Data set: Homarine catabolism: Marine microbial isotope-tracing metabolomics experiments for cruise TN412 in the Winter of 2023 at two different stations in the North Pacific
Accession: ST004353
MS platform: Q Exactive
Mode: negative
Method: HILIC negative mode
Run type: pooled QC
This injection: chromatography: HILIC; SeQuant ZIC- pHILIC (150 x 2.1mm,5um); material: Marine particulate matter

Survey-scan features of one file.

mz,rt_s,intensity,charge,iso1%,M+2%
168.961,1485,1.1e5,-,-,-
141.001,1485,8.6e4,-,-,-
146.985,1485,6.3e4,-,-,-
112.985,1486,6.8e4,-,-,-
199.170,1486,5.5e4,-,-,-
92.049,1488,1.4e5,-,-,-
212.958,1488,6.1e4,-,-,-
83.032,1489,6.1e4,-,-,-
157.011,1489,5.7e4,-,-,-
82.016,1489,4.8e4,-,-,-
587.799,1489,3.9e4,-,-,-
123.824,1489,3.0e4,-,-,-
212.018,1490,3.0e4,-,-,-
355.873,1491,1.4e5,-,-,-
375.870,1491,1.1e5,-,-,-
205.159,1491,6.5e4,-,-,-
118.004,1491,5.2e4,-,-,-
148.014,1491,4.6e4,-,-,-
101.035,1492,2.1e5,-,-,-
85.040,1492,2.0e5,-,-,-
102.019,1492,1.8e5,-,-,-
408.855,1492,1.6e5,-,-,-
165.041,1492,1.3e5,-,-,-
138.019,1492,1.3e5,-,-,-
456.835,1492,9.1e4,-,-,-
147.056,1492,8.2e4,-,-,-
628.772,1492,8.0e4,-,-,-
70.029,1492,6.0e4,-,-,-
80.000,1492,5.4e4,-,-,-
120.027,1492,5.3e4,-,-,-
183.067,1492,3.9e4,-,-,-
87.019,1493,1.4e5,-,-,-
522.807,1493,7.3e4,-,-,-
77.013,1493,5.2e4,-,-,-
162.078,1493,5.0e4,-,-,-
84.021,1493,5.0e4,-,-,-
159.040,1493,4.3e4,-,-,-
128.009,1493,4.1e4,-,-,-
117.055,1493,3.3e4,-,-,-
122.024,1494,1.2e5,-,-,-
